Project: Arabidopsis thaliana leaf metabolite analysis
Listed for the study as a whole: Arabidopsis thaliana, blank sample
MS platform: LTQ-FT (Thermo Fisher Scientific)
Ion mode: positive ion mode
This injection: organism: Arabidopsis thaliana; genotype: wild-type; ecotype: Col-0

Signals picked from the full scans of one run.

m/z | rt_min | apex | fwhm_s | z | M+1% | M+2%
235.181 | 14.46 | 1.2e5 | 7 | 1 | 18 | -
235.181 | 14.60 | 9.9e4 | 4 | - | - | -
235.180 | 14.65 | 1.2e5 | 18 | - | - | -
309.998 | 14.65 | 6.7e4 | 9 | - | - | -
235.181 | 14.91 | 1.2e5 | 12 | - | - | -
235.181 | 14.97 | 1.2e5 | 4 | 1 | 9 | -
309.998 | 15.10 | 5.4e4 | 29 | - | - | -
308.001 | 15.17 | 5.1e4 | 4 | - | - | -
235.181 | 15.21 | 1.3e5 | 9 | - | - | -
235.181 | 15.30 | 1.1e5 | 12 | 1 | 22 | -
235.180 | 15.47 | 1.1e5 | 7 | 1 | 18 | -
810.414 | 15.48 | 1.2e5 | 559 | - | - | -
309.998 | 15.48 | 6.2e4 | 6 | - | - | -
309.998 | 15.56 | 6.4e4 | 8 | 1 | 17 | -
610.284 | 15.57 | 5.7e4 | 223 | - | - | -
235.181 | 15.67 | 1.2e5 | 12 | - | - | -
371.127 | 15.70 | 9.4e4 | 7 | - | - | -
235.181 | 15.85 | 1.3e5 | 12 | 1 | 17 | -
309.998 | 15.85 | 5.7e4 | 6 | - | - | -
235.180 | 16.00 | 1.2e5 | 4 | - | - | -
235.181 | 16.14 | 1.2e5 | 8 | 1 | 20 | -
235.181 | 16.28 | 1.1e5 | 7 | 1 | 16 | -
235.180 | 16.39 | 1.2e5 | 27 | 1 | 18 | -
309.999 | 16.42 | 5.1e4 | 5 | - | - | -
235.181 | 16.48 | 1.2e5 | 10 | - | - | -
309.999 | 16.51 | 4.6e4 | 6 | - | - | -
235.181 | 16.68 | 1.3e5 | 15 | - | - | -
235.181 | 16.79 | 1.2e5 | 4 | - | - | -
235.180 | 16.84 | 1.2e5 | 13 | - | - | -
235.181 | 16.88 | 1.2e5 | 5 | - | - | -
308.001 | 16.94 | 5.0e4 | 7 | - | - | -
811.418 | 17.05 | 5.0e4 | 380 | - | - | -
235.180 | 17.08 | 1.4e5 | 11 | - | - | -
309.998 | 17.14 | 6.2e4 | 20 | 1 | 18 | -
235.181 | 17.42 | 1.4e5 | 28 | - | - | -
415.117 | 17.44 | 5.2e4 | 13 | - | - | -
308.001 | 17.57 | 4.7e4 | 5 | - | - | -
235.181 | 17.59 | 1.2e5 | 7 | - | - | -
378.035 | 17.59 | 7.4e4 | 109 | - | - | -
235.181 | 17.77 | 1.3e5 | 12 | 1 | 17 | -
309.998 | 17.77 | 6.0e4 | 42 | - | - | -
667.940 | 17.82 | 5.8e4 | 12 | - | - | -
556.785 | 17.85 | 5.2e4 | 17 | 3 | 83 | -
235.181 | 17.87 | 1.3e5 | 5 | - | - | -
235.181 | 17.97 | 1.3e5 | 16 | - | - | -
376.039 | 18.16 | 6.0e4 | 6 | - | - | -
308.001 | 18.23 | 5.5e4 | 6 | - | - | -
235.181 | 18.25 | 1.4e5 | 29 | 1 | 11 | -
309.998 | 18.26 | 6.5e4 | 6 | - | - | -
400.146 | 18.39 | 6.4e4 | 10 | - | - | -
235.181 | 18.82 | 1.4e5 | 25 | 1 | 16 | -
235.181 | 18.88 | 1.2e5 | 4 | 1 | 19 | -
309.998 | 18.97 | 6.8e4 | 36 | 1 | 15 | -
235.181 | 18.98 | 1.3e5 | 5 | - | - | -
308.001 | 18.98 | 6.4e4 | 28 | - | - | -
235.181 | 19.05 | 1.1e5 | 6 | - | - | -
810.916 | 19.08 | 9.6e4 | 559 | - | - | -
715.561 | 19.14 | 5.1e4 | 16 | - | - | -
308.001 | 19.14 | 5.0e4 | 6 | 1 | 14 | 93
596.301 | 19.14 | 4.8e4 | 18 | 2 | 53 | -
308.001 | 19.18 | 5.9e4 | 6 | - | - | -
596.468 | 19.20 | 6.6e4 | 18 | - | - | -
596.636 | 19.20 | 5.5e4 | 17 | - | - | -
378.037 | 19.20 | 4.7e4 | 5 | - | - | -
235.180 | 19.52 | 1.5e5 | 7 | 1 | 5 | -
309.998 | 19.53 | 6.8e4 | 8 | - | - | -
235.181 | 19.64 | 1.3e5 | 4 | - | - | -
342.176 | 19.67 | 4.8e4 | 7 | - | - | -
235.181 | 19.92 | 1.4e5 | 15 | 1 | 16 | -
235.180 | 20.07 | 1.3e5 | 7 | 1 | 20 | -
309.998 | 20.16 | 5.7e4 | 14 | - | - | -
235.180 | 20.19 | 1.4e5 | 10 | - | - | -
308.002 | 20.30 | 4.9e4 | 6 | - | - | -
309.998 | 20.35 | 6.2e4 | 21 | - | - | -
235.181 | 20.36 | 1.6e5 | 20 | 1 | 15 | -
308.001 | 20.36 | 6.6e4 | 6 | - | - | -
376.038 | 20.38 | 9.5e4 | 175 | - | - | -
308.001 | 20.42 | 5.6e4 | 6 | - | - | -
235.181 | 20.55 | 1.2e5 | 6 | - | - | -
378.035 | 20.56 | 8.2e4 | 86 | - | - | -
309.998 | 20.65 | 5.6e4 | 5 | - | - | -
235.181 | 20.81 | 1.5e5 | 10 | 1 | 16 | -
309.998 | 20.82 | 6.4e4 | 13 | - | - | -
235.181 | 21.08 | 1.4e5 | 26 | - | - | -
376.039 | 21.22 | 8.6e4 | 5 | - | - | -
235.180 | 21.31 | 1.4e5 | 5 | - | - | -
235.181 | 21.39 | 1.4e5 | 12 | - | - | -
309.999 | 21.58 | 6.3e4 | 5 | 1 | 16 | -
308.001 | 21.63 | 5.0e4 | 4 | 1 | 27 | -
235.181 | 21.66 | 1.5e5 | 11 | - | - | -
378.035 | 21.66 | 9.2e4 | 101 | - | - | -
1118.722 | 21.83 | 7.9e4 | 75 | - | - | -
532.065 | 21.83 | 6.3e4 | 15 | - | - | -
414.161 | 21.84 | 6.9e5 | 10 | 1 | 3 | 9
511.145 | 21.84 | 1.6e5 | 11 | 1 | 17 | -
415.165 | 21.84 | 1.2e5 | 11 | 1 | 7 | -
252.109 | 21.84 | 9.6e4 | 9 | - | - | -
929.255 | 21.84 | 6.5e4 | 9 | 1 | 39 | -
1009.213 | 21.84 | 6.4e4 | 8 | 1 | 33 | -
494.118 | 21.84 | 6.4e4 | 9 | - | - | -
